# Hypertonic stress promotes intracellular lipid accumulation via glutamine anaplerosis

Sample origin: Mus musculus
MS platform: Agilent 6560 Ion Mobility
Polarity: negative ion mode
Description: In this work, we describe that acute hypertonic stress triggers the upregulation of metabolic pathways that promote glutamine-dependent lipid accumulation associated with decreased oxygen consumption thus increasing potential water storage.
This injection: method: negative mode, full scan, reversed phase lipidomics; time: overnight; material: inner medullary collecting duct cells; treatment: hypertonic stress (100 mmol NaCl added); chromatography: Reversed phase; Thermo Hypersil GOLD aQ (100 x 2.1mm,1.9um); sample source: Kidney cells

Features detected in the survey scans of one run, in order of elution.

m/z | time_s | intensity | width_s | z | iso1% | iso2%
525.0240 | 1108 | 1.5e4 | 449 | - | - | -
845.0498 | 1108 | 1.3e4 | 445 | - | - | -
207.0047 | 1108 | 8.6e3 | 47 | - | - | -
723.0404 | 1109 | 1.5e4 | 447 | - | - | -
679.0366 | 1109 | 1.4e4 | 500 | - | - | -
591.0297 | 1109 | 1.4e4 | 449 | - | - | -
599.0282 | 1109 | 1.4e4 | 449 | - | - | -
585.0280 | 1109 | 1.4e4 | 448 | - | - | -
843.0508 | 1109 | 1.3e4 | 453 | - | - | -
223.0000 | 1109 | 1.1e4 | 32 | - | - | -
200.9999 | 1109 | 8.2e3 | 24 | - | - | -
373.1858 | 1109 | 7.9e3 | 6 | - | - | -
693.0375 | 1110 | 1.6e4 | 434 | - | - | -
905.0553 | 1110 | 1.2e4 | 450 | - | - | -
1211.0828 | 1110 | 8.5e3 | 9 | - | - | -
1205.0813 | 1110 | 7.7e3 | 24 | - | - | -
1169.0807 | 1110 | 7.6e3 | 25 | - | - | -
111.0449 | 1110 | 7.6e3 | 19 | - | - | -
1077.0683 | 1112 | 9.5e3 | 399 | - | - | -
1189.0795 | 1112 | 8.3e3 | 152 | - | - | -
1203.0832 | 1112 | 8.2e3 | 43 | - | - | -
759.0426 | 1113 | 1.3e4 | 435 | - | - | -
891.0549 | 1113 | 1.2e4 | 501 | - | - | -
1079.0692 | 1113 | 9.4e3 | 395 | - | - | -
1123.0734 | 1113 | 9.1e3 | 289 | - | - | -
387.2013 | 1113 | 8.2e3 | 45 | - | - | -
1443.0213 | 1113 | 7.9e3 | 14 | - | - | -
1344.9118 | 1113 | 7.6e3 | 6 | - | - | -
729.0407 | 1114 | 1.4e4 | 453 | - | - | -
238.9946 | 1114 | 8.5e3 | 12 | - | - | -
535.0222 | 1116 | 1.5e4 | 447 | - | - | -
305.0076 | 1116 | 1.5e4 | 10 | - | - | -
214.9957 | 1116 | 1.1e4 | 195 | - | - | -
1442.0129 | 1116 | 9.7e3 | 18 | - | - | -
251.0099 | 1116 | 9.5e3 | 14 | - | - | -
1165.0775 | 1116 | 8.3e3 | 55 | - | - | -
927.0587 | 1117 | 1.1e4 | 492 | - | - | -
1035.0654 | 1117 | 9.8e3 | 399 | - | - | -
253.0083 | 1117 | 7.9e3 | 28 | - | - | -
383.0116 | 1118 | 1.9e4 | 447 | - | - | -
260.9957 | 1118 | 1.0e4 | 11 | - | - | -
413.0118 | 1119 | 1.7e4 | 423 | - | - | -
254.9929 | 1119 | 1.5e4 | 8 | - | - | -
605.0302 | 1119 | 1.4e4 | 452 | - | - | -
1073.0674 | 1119 | 1.0e4 | 391 | - | - | -
1067.0692 | 1119 | 9.5e3 | 393 | - | - | -
1137.0748 | 1119 | 8.8e3 | 280 | - | - | -
433.0140 | 1120 | 2.0e4 | 447 | - | - | -
305.0196 | 1120 | 1.1e4 | 6 | - | - | -
1049.0665 | 1120 | 1.0e4 | 426 | - | - | -
417.0129 | 1121 | 1.7e4 | 448 | - | - | -
335.0053 | 1121 | 1.5e4 | 113 | - | - | -
825.0490 | 1121 | 1.3e4 | 502 | - | - | -
292.9986 | 1121 | 1.3e4 | 113 | - | - | -
877.0540 | 1121 | 1.2e4 | 446 | - | - | -
251.0028 | 1121 | 1.2e4 | 50 | - | - | -
154.9929 | 1121 | 7.7e3 | 15 | - | - | -
283.0039 | 1122 | 1.6e4 | 50 | - | - | -
639.0347 | 1122 | 1.5e4 | 452 | - | - | -
471.0167 | 1122 | 1.5e4 | 261 | - | - | -
209.0031 | 1122 | 1.3e4 | 468 | - | - | -
923.0572 | 1122 | 1.1e4 | 445 | - | - | -
295.0010 | 1123 | 1.4e4 | 162 | - | - | -
553.0253 | 1123 | 1.3e4 | 500 | - | - | -
501.0217 | 1124 | 1.7e4 | 450 | - | - | -
451.0164 | 1124 | 1.7e4 | 224 | - | - | -
305.0059 | 1124 | 1.4e4 | 8 | - | - | -
667.0361 | 1124 | 1.3e4 | 442 | - | - | -
1027.0655 | 1124 | 1.0e4 | 398 | - | - | -
1095.0703 | 1124 | 9.4e3 | 380 | - | - | -
623.0323 | 1125 | 1.5e4 | 448 | - | - | -
429.0161 | 1125 | 1.5e4 | 301 | - | - | -
266.9876 | 1125 | 1.3e4 | 14 | - | - | -
961.0605 | 1125 | 1.1e4 | 449 | - | - | -
257.1388 | 1125 | 8.0e3 | 32 | - | - | -
242.9899 | 1126 | 1.6e4 | 40 | - | - | -
513.0218 | 1126 | 1.6e4 | 223 | - | - | -
375.0056 | 1126 | 1.5e4 | 255 | - | - | -
569.0261 | 1127 | 1.7e4 | 446 | - | - | -
463.0169 | 1127 | 1.6e4 | 393 | - | - | -
311.0038 | 1127 | 1.2e4 | 212 | - | - | -
1193.0806 | 1127 | 7.7e3 | 23 | - | - | -
493.0215 | 1128 | 1.6e4 | 445 | - | - | -
503.0202 | 1128 | 1.5e4 | 445 | - | - | -
971.0592 | 1128 | 1.2e4 | 438 | - | - | -
155.0712 | 1128 | 1.1e4 | 391 | - | - | -
313.2375 | 1128 | 7.5e3 | 17 | - | - | -
437.0176 | 1129 | 1.9e4 | 444 | - | - | -
499.0196 | 1129 | 1.6e4 | 449 | - | - | -
254.9877 | 1129 | 1.5e4 | 49 | - | - | -
991.0629 | 1129 | 1.1e4 | 435 | - | - | -
979.0621 | 1129 | 1.1e4 | 438 | - | - | -
260.9996 | 1129 | 1.0e4 | 17 | - | - | -
205.0060 | 1129 | 8.3e3 | 8 | - | - | -
1187.0834 | 1129 | 7.7e3 | 33 | - | - | -
357.0041 | 1130 | 1.9e4 | 447 | - | - | -
381.0056 | 1130 | 1.7e4 | 166 | - | - | -
403.0121 | 1130 | 1.6e4 | 183 | - | - | -
244.9953 | 1130 | 1.4e4 | 31 | - | - | -
238.9949 | 1130 | 9.1e3 | 19 | - | - | -
431.2275 | 1130 | 7.6e3 | 28 | - | - | -
489.2711 | 1130 | 7.6e3 | 10 | - | - | -
563.0256 | 1132 | 1.6e4 | 447 | - | - | -
791.0455 | 1132 | 1.3e4 | 453 | - | - | -
243.0044 | 1132 | 1.1e4 | 14 | - | - | -
1029.0638 | 1132 | 1.0e4 | 435 | - | - | -
239.0108 | 1132 | 7.7e3 | 12 | - | - | -
1201.0825 | 1132 | 7.6e3 | 108 | - | - | -
695.0354 | 1133 | 1.4e4 | 400 | - | - | -
252.9906 | 1133 | 1.3e4 | 250 | - | - | -
357.1900 | 1133 | 7.8e3 | 16 | - | - | -
615.0310 | 1134 | 1.5e4 | 453 | - | - | -
361.0086 | 1134 | 1.5e4 | 294 | - | - | -
264.9911 | 1134 | 1.4e4 | 30 | - | - | -
855.0513 | 1134 | 1.3e4 | 452 | - | - | -
965.0608 | 1134 | 1.1e4 | 445 | - | - | -
1135.0738 | 1134 | 8.9e3 | 379 | - | - | -
317.0033 | 1135 | 1.6e4 | 46 | - | - | -
571.0278 | 1135 | 1.3e4 | 285 | - | - | -
337.0275 | 1135 | 1.2e4 | 37 | - | - | -
146.9876 | 1135 | 8.4e3 | 6 | - | - | -
271.0030 | 1136 | 1.3e4 | 6 | - | - | -
265.0088 | 1136 | 1.1e4 | 30 | - | - | -
653.0358 | 1137 | 1.4e4 | 449 | - | - | -
997.0632 | 1137 | 1.1e4 | 445 | - | - | -
1103.0704 | 1137 | 9.7e3 | 389 | - | - | -
745.7787 | 1137 | 7.9e3 | 22 | - | - | -
467.0165 | 1138 | 1.7e4 | 446 | - | - | -
649.0338 | 1138 | 1.3e4 | 243 | - | - | -
543.0298 | 1138 | 1.2e4 | 8 | - | - | -
317.1598 | 1138 | 8.7e3 | 136 | - | - | -
475.0189 | 1139 | 1.4e4 | 306 | - | - | -
218.9962 | 1139 | 9.9e3 | 9 | - | - | -
298.9952 | 1140 | 1.4e4 | 7 | - | - | -
1041.0673 | 1140 | 1.0e4 | 402 | - | - | -
804.5751 | 1140 | 7.5e3 | 10 | - | - | -
767.0454 | 1141 | 1.4e4 | 454 | - | - | -
983.0620 | 1141 | 1.1e4 | 439 | - | - | -
267.0054 | 1142 | 1.1e4 | 19 | - | - | -
441.0153 | 1143 | 1.3e4 | 6 | - | - | -
1425.9780 | 1143 | 8.3e3 | 16 | 1 | 76 | -
215.1283 | 1144 | 7.8e3 | 23 | - | - | -
333.0086 | 1145 | 1.6e4 | 451 | - | - | -
285.0013 | 1145 | 1.5e4 | 26 | - | - | -
304.9966 | 1145 | 1.4e4 | 10 | - | - | -
409.0102 | 1145 | 1.4e4 | 230 | - | - | -
305.0197 | 1145 | 1.1e4 | 10 | - | - | -
229.0075 | 1145 | 1.0e4 | 126 | - | - | -
789.0462 | 1146 | 1.6e4 | 450 | - | - | -
475.0215 | 1146 | 1.4e4 | 8 | - | - | -
255.0048 | 1146 | 1.1e4 | 16 | - | - | -
1099.0725 | 1146 | 9.6e3 | 397 | - | - | -
257.0027 | 1147 | 1.4e4 | 442 | - | - | -
238.9945 | 1147 | 9.3e3 | 17 | - | - | -
373.1861 | 1147 | 8.7e3 | 219 | - | - | -
207.0000 | 1147 | 7.8e3 | 8 | - | - | -
1001.0613 | 1148 | 1.1e4 | 433 | - | - | -
1097.0725 | 1148 | 9.4e3 | 378 | - | - | -
1195.0795 | 1148 | 7.9e3 | 46 | - | - | -
269.0007 | 1149 | 1.9e4 | 444 | - | - | -
431.0128 | 1149 | 1.6e4 | 295 | - | - | -
231.0036 | 1149 | 1.4e4 | 109 | - | - | -
297.0015 | 1149 | 1.4e4 | 181 | - | - | -
111.0450 | 1149 | 9.1e3 | 19 | - | - | -
1165.0762 | 1149 | 7.9e3 | 48 | - | - | -
703.0401 | 1150 | 1.5e4 | 449 | - | - | -
243.1232 | 1150 | 7.7e3 | 11 | - | - | -
397.0123 | 1151 | 1.6e4 | 176 | - | - | -
557.0272 | 1151 | 1.5e4 | 447 | - | - | -
305.0048 | 1151 | 1.4e4 | 5 | - | - | -
289.0067 | 1152 | 1.6e4 | 254 | - | - | -
299.0002 | 1152 | 1.6e4 | 75 | - | - | -
829.0502 | 1152 | 1.4e4 | 448 | - | - | -
1175.0728 | 1152 | 9.9e3 | 29 | - | - | -
1174.0556 | 1152 | 7.6e3 | 6 | - | - | -
192.9907 | 1153 | 1.6e4 | 289 | - | - | -
587.0272 | 1153 | 1.5e4 | 450 | - | - | -
266.9879 | 1153 | 1.2e4 | 19 | - | - | -
1155.0781 | 1153 | 8.3e3 | 333 | - | - | -
635.0335 | 1154 | 1.3e4 | 499 | - | - | -
1059.0659 | 1155 | 1.0e4 | 397 | - | - | -
1183.0799 | 1155 | 7.6e3 | 11 | - | - | -
244.9848 | 1156 | 1.3e4 | 8 | - | - | -
296.9971 | 1156 | 1.3e4 | 10 | - | - | -
270.9988 | 1156 | 1.1e4 | 6 | - | - | -
199.0001 | 1156 | 8.8e3 | 57 | - | - | -
247.0000 | 1157 | 1.6e4 | 446 | - | - | -
799.0484 | 1157 | 1.3e4 | 447 | - | - | -
893.0553 | 1157 | 1.1e4 | 445 | - | - | -
253.0087 | 1157 | 8.0e3 | 8 | - | - | -
276.9962 | 1158 | 1.9e4 | 225 | - | - | -
304.9972 | 1158 | 1.4e4 | 21 | - | - | -
264.9910 | 1158 | 1.3e4 | 17 | - | - | -
218.9879 | 1158 | 1.3e4 | 158 | - | - | -
265.0090 | 1158 | 1.1e4 | 17 | - | - | -
489.2713 | 1158 | 8.2e3 | 25 | - | - | -
387.2019 | 1158 | 7.9e3 | 22 | - | - | -
521.0225 | 1159 | 1.4e4 | 420 | - | - | -
242.9910 | 1160 | 1.6e4 | 48 | - | - | -
367.0091 | 1160 | 1.5e4 | 449 | - | - | -
733.0418 | 1160 | 1.4e4 | 453 | - | - | -
212.9973 | 1160 | 1.1e4 | 89 | - | - | -
207.0045 | 1160 | 8.9e3 | 25 | - | - | -
200.9991 | 1160 | 7.9e3 | 17 | - | - | -
497.0215 | 1161 | 1.7e4 | 448 | - | - | -
219.0033 | 1161 | 1.2e4 | 158 | - | - | -
371.0095 | 1162 | 1.6e4 | 444 | - | - | -
523.0209 | 1162 | 1.4e4 | 292 | - | - | -
244.9966 | 1162 | 1.3e4 | 17 | - | - | -
1117.0720 | 1163 | 9.9e3 | 397 | - | - | -
232.9852 | 1163 | 9.5e3 | 80 | - | - | -
273.0085 | 1164 | 1.5e4 | 55 | - | - | -
329.0048 | 1164 | 1.5e4 | 265 | - | - | -
260.9992 | 1164 | 1.1e4 | 54 | - | - | -
245.0019 | 1165 | 1.5e4 | 13 | - | - | -
292.9968 | 1165 | 1.3e4 | 13 | - | - | -
369.0341 | 1165 | 1.2e4 | 9 | - | - | -
267.0051 | 1165 | 1.1e4 | 16 | - | - | -
206.9882 | 1165 | 8.2e3 | 11 | - | - | -
401.0096 | 1166 | 2.1e4 | 248 | - | - | -
441.0114 | 1166 | 1.5e4 | 449 | - | - | -
111.0451 | 1166 | 9.1e3 | 38 | - | - | -
629.0317 | 1167 | 1.6e4 | 448 | - | - | -
264.9950 | 1167 | 1.5e4 | 15 | - | - | -
513.0213 | 1167 | 1.5e4 | 227 | - | - | -
533.0236 | 1167 | 1.5e4 | 451 | - | - | -
266.9996 | 1167 | 1.2e4 | 32 | - | - | -
271.0048 | 1167 | 1.1e4 | 18 | - | - | -
423.0106 | 1168 | 2.0e4 | 445 | - | - | -
299.0002 | 1168 | 1.6e4 | 143 | - | - | -
457.0184 | 1168 | 1.3e4 | 15 | - | - | -
205.0059 | 1168 | 8.2e3 | 16 | - | - | -
239.0101 | 1168 | 7.9e3 | 10 | - | - | -
321.0077 | 1169 | 1.6e4 | 449 | - | - | -
305.0062 | 1169 | 1.5e4 | 12 | - | - | -
297.0150 | 1170 | 1.0e4 | 5 | - | - | -
257.1751 | 1170 | 8.7e3 | 43 | - | - | -
215.1282 | 1170 | 8.5e3 | 23 | - | - | -
1185.0808 | 1170 | 7.6e3 | 59 | - | - | -
244.9850 | 1171 | 1.4e4 | 13 | - | - | -
337.0067 | 1171 | 1.4e4 | 33 | - | - | -
631.0286 | 1171 | 1.4e4 | 503 | - | - | -
369.1925 | 1171 | 7.6e3 | 11 | - | - | -
505.0183 | 1172 | 1.7e4 | 446 | - | - | -
317.0033 | 1172 | 1.6e4 | 201 | - | - | -
685.0387 | 1172 | 1.3e4 | 498 | - | - | -
176.9981 | 1172 | 1.3e4 | 469 | - | - | -
305.0203 | 1172 | 1.2e4 | 21 | - | - | -
1207.0809 | 1172 | 7.5e3 | 42 | - | - | -
343.0048 | 1173 | 1.4e4 | 98 | - | - | -
336.9996 | 1174 | 1.5e4 | 12 | - | - | -
303.0028 | 1174 | 1.4e4 | 66 | - | - | -
1071.0695 | 1174 | 1.0e4 | 390 | - | - | -
319.0023 | 1175 | 2.1e4 | 445 | - | - | -
369.0048 | 1175 | 1.8e4 | 114 | - | - | -
279.0014 | 1175 | 1.2e4 | 64 | - | - | -
251.0017 | 1175 | 1.1e4 | 34 | - | - | -
154.9927 | 1175 | 8.4e3 | 25 | - | - | -
465.0179 | 1176 | 1.9e4 | 444 | - | - | -
921.0574 | 1176 | 1.1e4 | 496 | - | - | -
447.0182 | 1177 | 1.6e4 | 447 | - | - | -
427.0151 | 1177 | 1.5e4 | 448 | - | - | -
263.0023 | 1177 | 1.4e4 | 145 | - | - | -
811.0487 | 1177 | 1.3e4 | 498 | - | - | -
1145.0755 | 1178 | 8.5e3 | 198 | - | - | -
127.0399 | 1178 | 8.2e3 | 82 | - | - | -
241.0087 | 1179 | 1.5e4 | 9 | - | - | -
315.0063 | 1179 | 1.4e4 | 125 | - | - | -
335.0057 | 1180 | 1.5e4 | 94 | - | - | -
283.0031 | 1180 | 1.4e4 | 98 | - | - | -
270.9978 | 1180 | 1.1e4 | 10 | - | - | -
166.9938 | 1180 | 9.3e3 | 18 | - | - | -
271.0171 | 1180 | 9.1e3 | 10 | - | - | -
455.0155 | 1181 | 1.9e4 | 445 | - | - | -
643.0340 | 1181 | 1.7e4 | 448 | - | - | -
741.0414 | 1181 | 1.4e4 | 449 | - | - | -
1153.0770 | 1181 | 8.9e3 | 181 | - | - | -
389.0096 | 1182 | 1.7e4 | 448 | - | - | -
228.9908 | 1183 | 1.3e4 | 130 | - | - | -
267.0054 | 1183 | 1.2e4 | 28 | - | - | -
222.9993 | 1183 | 1.1e4 | 65 | - | - | -
1109.0727 | 1183 | 8.9e3 | 327 | - | - | -
1203.0807 | 1183 | 7.7e3 | 118 | - | - | -
236.9969 | 1184 | 1.8e4 | 446 | - | - | -
254.9879 | 1184 | 1.4e4 | 11 | - | - | -
459.0174 | 1184 | 1.4e4 | 427 | - | - | -
243.1233 | 1184 | 8.0e3 | 28 | - | - | -
1081.0698 | 1185 | 9.4e3 | 393 | - | - | -
1177.0740 | 1185 | 7.9e3 | 33 | - | - | -
178.9944 | 1186 | 8.9e3 | 78 | - | - | -
351.0069 | 1188 | 2.2e4 | 444 | - | - | -
274.9984 | 1189 | 1.5e4 | 386 | - | - | -
266.9880 | 1191 | 1.2e4 | 28 | - | - | -
251.0045 | 1191 | 1.1e4 | 11 | - | - | -
207.0050 | 1191 | 8.9e3 | 17 | - | - | -
601.0294 | 1193 | 1.6e4 | 449 | - | - | -
212.9978 | 1193 | 1.1e4 | 138 | - | - | -
1195.0787 | 1193 | 8.0e3 | 26 | - | - | -
272.9957 | 1194 | 1.3e4 | 11 | - | - | -
355.0132 | 1196 | 2.1e4 | 349 | - | - | -
186.9993 | 1196 | 1.2e4 | 263 | - | - | -
489.2706 | 1197 | 7.8e3 | 96 | - | - | -
303.0033 | 1198 | 1.4e4 | 106 | - | - | -
337.0277 | 1198 | 1.4e4 | 14 | - | - | -
305.0200 | 1198 | 1.2e4 | 34 | - | - | -
959.0604 | 1198 | 1.1e4 | 440 | - | - | -
1215.0829 | 1198 | 7.5e3 | 17 | - | - | -
469.0199 | 1199 | 1.8e4 | 444 | - | - | -
1127.0755 | 1199 | 8.8e3 | 325 | - | - | -
1167.0787 | 1199 | 7.7e3 | 143 | - | - | -
166.9938 | 1200 | 8.6e3 | 8 | - | - | -
579.0279 | 1201 | 1.7e4 | 448 | - | - | -
242.9888 | 1201 | 1.7e4 | 18 | - | - | -
407.0102 | 1201 | 1.4e4 | 448 | - | - | -
250.9943 | 1201 | 1.3e4 | 8 | - | - | -
251.0098 | 1202 | 1.1e4 | 8 | - | - | -
286.9987 | 1203 | 2.0e4 | 217 | - | - | -
391.0060 | 1203 | 2.0e4 | 449 | - | - | -
336.9994 | 1203 | 1.5e4 | 14 | - | - | -
409.0099 | 1203 | 1.4e4 | 234 | - | - | -
749.0440 | 1203 | 1.3e4 | 452 | - | - | -
232.9983 | 1203 | 1.0e4 | 14 | - | - | -
243.1233 | 1203 | 8.4e3 | 20 | - | - | -
200.9989 | 1203 | 8.3e3 | 59 | - | - | -
253.0083 | 1203 | 7.9e3 | 49 | - | - | -
220.9848 | 1204 | 1.1e4 | 267 | - | - | -
311.0039 | 1204 | 1.1e4 | 69 | - | - | -
981.0622 | 1204 | 1.1e4 | 439 | - | - | -
369.0336 | 1204 | 1.1e4 | 18 | - | - | -
387.2017 | 1204 | 8.8e3 | 129 | - | - | -
111.0451 | 1204 | 8.7e3 | 18 | - | - | -
205.0063 | 1204 | 8.0e3 | 13 | - | - | -
304.9970 | 1205 | 1.5e4 | 33 | - | - | -
264.9910 | 1205 | 1.4e4 | 42 | - | - | -
913.0576 | 1205 | 1.2e4 | 491 | - | - | -
931.0576 | 1205 | 1.2e4 | 446 | - | - | -
232.9850 | 1205 | 1.1e4 | 140 | - | - | -
1013.0637 | 1205 | 1.1e4 | 406 | - | - | -
265.0087 | 1205 | 1.1e4 | 42 | - | - | -
411.0128 | 1206 | 1.5e4 | 446 | - | - | -
264.9955 | 1206 | 1.5e4 | 11 | - | - | -
425.0130 | 1206 | 1.4e4 | 200 | - | - | -
257.1387 | 1206 | 9.2e3 | 72 | - | - | -
238.9947 | 1206 | 9.2e3 | 119 | - | - | -
241.0063 | 1207 | 1.5e4 | 109 | - | - | -
270.9977 | 1207 | 1.1e4 | 8 | - | - | -
357.1900 | 1208 | 7.5e3 | 48 | - | - | -
313.0056 | 1209 | 1.6e4 | 388 | - | - | -
1043.0654 | 1209 | 1.1e4 | 392 | - | - | -
243.0042 | 1209 | 1.0e4 | 18 | - | - | -
1147.0747 | 1210 | 8.2e3 | 208 | - | - | -
206.9995 | 1211 | 8.1e3 | 7 | - | - | -
473.0146 | 1212 | 1.7e4 | 433 | - | - | -
573.0276 | 1212 | 1.3e4 | 212 | - | - | -
233.0036 | 1212 | 1.0e4 | 225 | - | - | -
401.0095 | 1213 | 2.2e4 | 105 | - | - | -
222.9986 | 1213 | 1.1e4 | 98 | - | - | -
365.0115 | 1214 | 1.5e4 | 339 | - | - | -
297.0014 | 1214 | 1.4e4 | 167 | - | - | -
1087.0698 | 1214 | 1.0e4 | 393 | - | - | -
363.0083 | 1215 | 1.8e4 | 449 | - | - | -
559.0264 | 1215 | 1.6e4 | 446 | - | - | -
457.0157 | 1215 | 1.4e4 | 195 | - | - | -
975.0614 | 1215 | 1.1e4 | 441 | - | - | -
421.1878 | 1216 | 2.0e4 | 453 | - | - | -
994.9365 | 1216 | 1.5e4 | 279 | - | - | -
539.0249 | 1216 | 1.4e4 | 359 | - | - | -
273.0089 | 1216 | 1.3e4 | 40 | - | - | -
260.9983 | 1216 | 1.1e4 | 28 | - | - | -
1007.0644 | 1216 | 1.1e4 | 396 | - | - | -
202.9941 | 1216 | 7.9e3 | 21 | - | - | -
495.0198 | 1217 | 1.6e4 | 199 | - | - | -
619.0304 | 1217 | 1.5e4 | 450 | - | - | -
1165.0764 | 1217 | 7.5e3 | 73 | - | - | -
221.0027 | 1218 | 7.5e3 | 23 | - | - | -
254.9921 | 1219 | 1.5e4 | 7 | - | - | -
943.0589 | 1219 | 1.1e4 | 466 | - | - | -
199.0003 | 1219 | 9.3e3 | 129 | - | - | -
243.1233 | 1219 | 8.5e3 | 22 | - | - | -
266.9880 | 1220 | 1.4e4 | 12 | - | - | -
279.0014 | 1220 | 1.2e4 | 148 | - | - | -
1012.0606 | 1221 | 7.6e3 | 76 | - | - | -
369.0031 | 1222 | 1.8e4 | 55 | - | - | -
537.0221 | 1222 | 1.8e4 | 222 | - | - | -
421.0128 | 1222 | 1.7e4 | 385 | - | - | -
803.0480 | 1222 | 1.3e4 | 501 | - | - | -
381.0081 | 1223 | 1.6e4 | 83 | - | - | -
645.0311 | 1223 | 1.4e4 | 338 | - | - | -
267.0054 | 1223 | 1.1e4 | 12 | - | - | -
154.9928 | 1224 | 8.7e3 | 57 | - | - | -
242.9912 | 1225 | 1.7e4 | 40 | - | - | -
491.0186 | 1226 | 1.4e4 | 145 | - | - | -
1169.0787 | 1227 | 7.9e3 | 57 | - | - | -
254.9880 | 1228 | 1.6e4 | 56 | - | - | -
251.0018 | 1228 | 1.2e4 | 119 | - | - | -
337.0278 | 1228 | 1.2e4 | 16 | - | - | -
270.9986 | 1228 | 1.1e4 | 10 | - | - | -
271.0039 | 1229 | 1.2e4 | 66 | - | - | -
230.9876 | 1230 | 1.3e4 | 60 | - | - | -
245.0023 | 1230 | 1.3e4 | 7 | - | - | -
